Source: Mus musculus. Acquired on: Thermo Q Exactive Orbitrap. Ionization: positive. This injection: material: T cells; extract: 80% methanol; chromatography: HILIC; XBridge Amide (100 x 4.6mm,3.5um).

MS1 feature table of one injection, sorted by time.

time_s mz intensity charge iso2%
227 702.5057 2.9e5 - -
227 81.7293 2.6e5 - -
227 732.5793 2.6e5 - -
227 87.6231 2.5e5 - -
227 81.6165 2.3e5 - -
227 78.6147 2.3e5 - -
227 690.5410 2.0e5 - -
227 772.5229 2.0e5 - -
227 156.1383 1.9e5 - -
227 207.1127 1.6e5 - -
227 78.2793 1.6e5 - -
227 744.4937 1.6e5 - -
227 87.7345 1.1e5 - -
227 842.6593 8.6e4 - -
227 117.0658 6.9e4 - -
227 85.3930 6.6e4 - -
228 780.5873 2.8e5 1 -
228 700.5258 2.5e5 - -
228 728.5562 2.2e5 - -
228 730.5719 1.9e5 - -
228 728.5205 1.6e5 1 -
228 802.6298 1.2e5 - -
228 75.3886 1.1e5 - -
230 836.5407 5.1e5 - -
230 840.5720 4.6e5 1 -
230 300.2894 4.3e5 - -
230 354.4090 4.2e5 - -
230 326.3778 4.1e5 - -
230 251.1277 3.5e5 - -
230 328.3208 3.5e5 - -
230 762.5294 3.4e5 - -
230 258.2790 3.4e5 - -
230 812.5424 3.3e5 - -
230 838.5575 2.8e5 - -
230 788.5425 2.7e5 1 -
230 358.2068 2.3e5 - -
230 439.3526 2.2e5 - -
230 338.1419 1.7e5 - -
230 330.3365 1.6e5 - -
232 541.2624 5.2e5 - -
232 332.3308 3.7e5 - -
232 270.3155 3.6e5 - -
232 360.3619 3.0e5 - -
232 876.5568 3.0e5 - -
232 814.6853 2.7e5 1 -
232 534.2961 2.2e5 - -
232 303.1735 2.0e5 - -
232 875.4843 1.9e5 - -
232 814.5566 1.7e5 - -
232 423.1625 1.6e5 - -
232 616.3447 1.5e5 - -
232 601.3349 1.3e5 - -
232 301.2049 1.1e5 - -
232 335.1100 9.4e4 - -
232 882.6009 9.0e4 - -
232 878.5697 8.4e4 - -
233 321.1305 4.4e5 - -
233 302.2434 2.4e5 - -
233 212.1644 1.6e5 - -
233 393.2091 7.9e4 - -
235 222.0548 1.7e5 - -
235 206.0773 1.5e5 - -
235 268.1308 1.0e5 - -
235 680.4786 5.8e4 - -
237 256.1752 3.2e5 - -
237 239.1487 1.7e5 - -
237 174.1318 1.0e5 - -
237 700.5702 9.3e4 - -
237 283.1750 7.9e4 - -
237 278.1079 4.5e4 - -
237 410.3372 4.1e4 - -
238 650.6432 1.6e5 1 -
238 812.6953 1.0e5 - -
238 648.6285 9.4e4 - -
238 118.0816 8.2e4 - -
238 734.4964 5.6e4 - -
238 745.4956 4.8e4 - -
238 231.1783 4.5e4 - -
242 175.0865 5.4e4 - -
242 800.5432 5.1e4 - -
242 797.6218 4.4e4 - -
243 824.5548 6.5e4 - -
243 771.6051 5.3e4 - -
243 818.6364 5.3e4 - -
243 181.1082 3.7e4 - -
245 233.0783 1.6e5 - -
245 305.1568 1.2e5 - -
245 212.1490 1.2e5 - -
245 288.2277 1.0e5 - -
245 261.1306 8.6e4 - -
245 121.0839 6.9e4 - -
245 150.0757 6.2e4 - -
247 159.1127 4.6e5 - -
247 165.0508 3.8e5 - -
247 198.2090 3.4e5 2 -
247 277.1044 3.0e5 - -
247 118.0817 8.6e4 - -
247 225.0719 7.9e4 - -
247 167.0483 5.9e4 - -
247 395.4102 5.4e4 - -
247 183.0613 4.9e4 - -
247 166.0789 4.8e4 - -
247 826.5681 4.7e4 - -
247 172.1332 3.8e4 - -
247 148.1159 3.8e4 - -
247 864.6430 3.6e4 - -
247 84.0444 2.6e4 - -
248 195.1225 2.5e5 - -
248 703.5442 8.8e4 - -
248 793.5553 6.4e4 - -
248 776.5551 4.8e4 - -
248 798.5948 3.9e4 - -
248 102.0662 3.2e4 - -
250 241.0493 9.3e4 - -
250 200.0229 6.3e4 - -
250 123.9408 5.6e4 - -
250 855.5757 4.5e4 - -
250 866.6580 4.1e4 - -
250 825.5577 3.5e4 - -
252 298.0964 5.1e5 1 -
252 172.0967 4.6e4 - -
252 791.6232 4.5e4 - -
252 126.0741 4.3e4 - -
252 182.0315 2.8e4 - -
253 216.1592 2.9e5 1 -
253 198.1487 1.0e5 - -
253 217.1044 8.1e4 - -
253 795.5701 7.2e4 - -
253 161.9927 5.4e4 - -
253 73.0841 4.8e4 - -
253 94.0651 4.4e4 - -
253 842.6590 4.1e4 - -
253 203.2230 4.1e4 - -
253 755.5737 3.2e4 - -
253 106.0456 3.0e4 - -
253 171.0763 2.6e4 - -
255 274.2122 1.4e5 - -
255 254.1149 1.0e5 - -
255 139.9145 8.4e4 - -
255 132.1118 5.9e4 - -
255 435.3155 4.7e4 - -
255 222.0048 3.1e4 - -
255 173.1648 2.8e4 - -
257 151.0962 1.1e5 - -
257 132.0893 5.0e4 - -
257 201.1677 3.2e4 - -
258 74.0964 4.4e5 - -
258 132.0846 9.9e4 - -
258 132.1107 8.8e4 - -
258 168.1229 7.5e4 - -
258 238.1410 6.8e4 - -
258 206.1385 6.4e4 - -
258 184.1079 6.3e4 - -
258 231.1238 4.8e4 - -
258 163.0267 3.5e4 - -
258 245.1857 2.7e4 - -
260 118.0906 8.4e4 - -
260 125.0902 5.7e4 - -
260 166.0928 3.5e4 - -
260 257.1785 2.1e4 - -
262 132.1427 3.1e4 - -
262 193.1335 2.3e4 - -
262 360.2012 2.2e4 - -
264 132.0967 3.4e5 - -
264 118.0821 7.7e4 - -
264 275.2155 1.9e4 - -
265 445.2326 3.3e4 - -
265 137.0648 3.0e4 - -
265 188.1391 2.4e4 - -
265 416.2126 2.4e4 - -
267 182.9817 4.8e4 - -
267 118.1225 2.0e4 - -
267 60.0639 1.9e4 - -
269 166.0786 4.1e4 - -
269 208.0134 2.6e4 - -
269 104.0528 2.0e4 - -
270 81.0471 2.7e4 - -
270 192.1016 2.1e4 - -
270 77.0709 1.8e4 - -
272 189.0521 1.2e5 - -
272 173.0782 6.6e4 - -
272 132.0608 3.5e4 - -
272 186.1122 1.8e4 - -
274 415.2182 8.7e4 - -
274 190.0972 2.6e4 - -
274 194.1174 2.5e4 - -
274 168.0930 2.2e4 - -
274 115.1229 2.2e4 - -
274 704.5513 1.9e4 - -
275 76.0393 4.1e5 - -
275 524.5759 1.1e5 1 -
275 118.0819 8.2e4 - -
275 112.0868 7.7e4 - -
275 198.9556 7.7e4 - -
275 136.0215 2.0e4 - -
277 83.0576 4.7e4 - -
277 166.9504 4.0e4 - -
277 137.9435 4.0e4 - -
277 158.8430 2.3e4 - -
277 200.1390 2.0e4 - -
277 201.1231 1.9e4 - -
279 118.1225 1.8e4 - -
281 226.1546 6.1e4 - -
281 132.0812 2.7e4 - -
281 156.1381 2.0e4 - -
281 135.0844 1.9e4 - -
282 74.0964 4.3e5 - -
282 100.0392 2.7e4 - -
282 197.0919 2.2e4 - -
282 200.1279 1.9e4 - -
282 246.7838 1.8e4 - -
284 83.0516 1.8e4 - -
286 354.4086 1.6e5 - -
286 152.0816 2.1e4 - -
286 224.1390 1.8e4 - -
289 212.1391 2.3e4 - -
289 65.0192 2.0e4 - -
291 131.1293 6.9e4 - -
291 123.0791 4.9e4 - -
291 355.4119 3.9e4 - -
293 298.3462 2.1e5 1 -
293 787.6650 2.1e4 - -
293 288.1952 2.0e4 - -
293 194.0922 1.9e4 - -
293 399.2438 1.9e4 - -
293 114.1276 1.7e4 - -
294 214.1182 2.8e4 - -
294 186.0872 1.7e4 - -
296 122.0635 2.0e4 - -
296 193.1446 2.0e4 - -
298 451.2256 4.8e5 - -
298 76.0392 4.1e5 - -
298 414.2145 4.0e5 - -
298 398.2405 1.0e5 - -
298 703.5719 6.7e4 1 -
298 840.5712 6.3e4 - -
298 813.6817 5.4e4 - -
298 768.4220 4.2e4 1 -
298 875.4834 3.3e4 - -
298 236.9149 3.1e4 - -
298 158.1538 2.4e4 - -
298 228.1128 2.3e4 - -
298 252.1087 2.1e4 - -
298 227.0590 2.0e4 - -
298 228.2318 1.9e4 - -
298 814.5537 1.9e4 - -
298 707.5380 1.9e4 - -
298 836.5389 1.8e4 - -
298 136.0866 1.8e4 - -
299 82.0525 3.0e5 - -
299 195.1602 2.3e5 - -
299 431.1282 1.9e5 1 -
299 259.1761 6.0e4 - -
299 837.5279 6.0e4 1 -
299 166.0934 3.3e4 - -
299 192.0394 2.6e4 - -
299 214.1409 2.3e4 - -
299 144.9818 1.8e4 - -
299 816.6986 1.7e4 - -
301 132.0658 1.8e5 - -
301 415.1546 9.0e4 - -
301 118.0825 6.9e4 - -
301 393.1455 5.1e4 - -
301 193.1334 2.6e4 - -
301 393.2065 2.3e4 - -
301 522.5961 2.2e4 - -
301 170.1286 1.9e4 - -
301 93.0446 1.8e4 - -
303 76.0393 4.3e5 - -
303 215.1023 2.2e4 - -
303 156.1382 2.2e4 - -
303 85.0840 2.1e4 - -
303 129.0740 1.9e4 - -
303 99.0916 1.8e4 - -
305 104.1069 1.8e5 - -
305 242.1495 6.1e4 - -
305 551.6315 3.4e4 - -
305 134.0710 1.9e4 - -
305 210.1234 1.8e4 - -
306 132.1190 7.1e4 - -
306 166.0803 4.0e4 - -
306 416.1575 2.2e4 - -
306 195.1491 2.0e4 - -
306 180.1130 2.0e4 - -
306 98.2918 1.7e4 - -
306 204.1015 1.7e4 - -
308 192.1593 1.2e5 - -
308 393.1991 5.3e4 - -
308 362.7580 3.5e4 - -
308 166.0932 3.5e4 - -
308 785.3360 3.3e4 - -
308 240.1338 2.2e4 - -
308 396.1811 1.9e4 - -
310 360.3618 1.4e5 1 -
310 452.2293 1.0e5 - -
310 550.6281 7.3e4 - -
310 191.1540 4.2e4 - -
310 154.0972 3.5e4 - -
310 841.5734 2.8e4 - -
310 140.0682 2.7e4 - -
311 332.3305 3.7e5 1 -
311 82.0525 3.0e5 - -
311 368.4243 2.5e5 1 -
311 205.1696 6.5e4 - -
311 815.6954 4.1e4 - -
311 663.5256 3.7e4 - -
311 882.6015 3.0e4 - -
311 198.1234 2.7e4 - -
311 880.5862 2.7e4 - -
311 812.5392 2.6e4 - -
311 217.1545 2.2e4 - -
311 453.1100 1.8e4 - -
313 522.5350 4.1e4 - -
313 494.5650 3.4e4 - -
313 173.1395 2.0e4 - -
315 251.1499 3.6e4 - -
317 304.2993 2.3e5 1 -
317 790.5565 1.4e5 1 15
317 122.0634 2.2e4 - -
318 147.0763 7.9e4 - -
318 171.1125 5.3e4 - -
318 466.4727 5.0e4 - -
318 132.9872 4.9e4 - -
318 762.5245 4.8e4 - -
318 319.1658 2.9e4 - -
318 881.5890 2.6e4 - -
318 336.1923 2.6e4 - -
318 788.5396 2.6e4 - -
318 522.5960 2.5e4 - -
318 233.1281 2.4e4 - -
318 146.1173 2.4e4 - -
318 200.1391 1.9e4 - -
320 218.9429 3.3e5 - -
320 326.3774 2.8e5 1 -
320 659.5821 2.1e5 1 -
320 138.9382 2.0e5 - -
320 552.6073 1.7e5 1 -
320 676.4945 1.3e5 1 -
320 148.9609 1.3e5 - -
320 715.6430 8.1e4 1 -
320 328.2840 7.7e4 - -
320 354.3723 6.6e4 - -
320 288.2528 4.8e4 - -
320 282.3151 4.3e4 - -
320 80.9930 4.3e4 - -
320 127.1231 3.6e4 - -
320 704.5235 3.4e4 - -
320 284.9719 3.2e4 - -
320 316.9194 3.2e4 - -
320 854.5713 3.2e4 - -
320 254.1604 2.4e4 - -
320 192.1016 2.4e4 - -
320 195.0762 2.2e4 - -
320 242.1745 1.7e4 - -
320 126.0913 1.7e4 - -
322 460.4116 4.2e4 - -
322 409.1425 3.9e4 - -
322 156.0419 3.6e4 - -
322 196.1636 3.1e4 - -
322 508.5804 2.4e4 - -
322 338.1605 2.2e4 - -
322 114.1276 2.1e4 - -
322 80.0368 2.1e4 - -
322 79.0416 2.0e4 - -
323 170.0809 1.0e5 - -
323 326.3412 2.7e4 - -
323 356.3880 2.6e4 - -
323 130.0974 2.5e4 - -
323 228.2319 2.1e4 - -
323 93.0447 2.0e4 - -
325 74.0964 4.6e5 - -
325 132.0659 1.9e5 - -
325 202.1435 5.9e4 - -
325 367.3099 4.9e4 - -
325 358.2692 4.2e4 - -
325 524.3706 4.2e4 - -
325 244.2631 3.3e4 - -
325 314.3409 2.5e4 - -
325 166.9331 2.0e4 - -
325 168.0655 2.0e4 - -
325 168.0765 1.7e4 - -
327 242.2838 1.1e5 - -
327 440.2113 3.4e4 - -
327 81.0472 2.6e4 - -
329 132.0974 2.8e5 - -
329 228.2683 8.3e4 - -
330 298.3097 1.4e5 1 -
330 132.1189 8.1e4 - -
330 372.2426 8.0e4 - -
330 522.3547 3.2e4 - -
332 414.2144 3.3e5 - -
332 496.3391 1.7e5 1 -
332 234.9168 1.5e5 - -
332 164.9349 1.4e5 - -
332 565.4532 8.8e4 - -
332 272.1852 8.5e4 - -
332 435.3151 5.4e4 - -
332 300.9456 5.1e4 - -
332 220.9410 4.5e4 - -
332 260.1965 2.2e4 - -
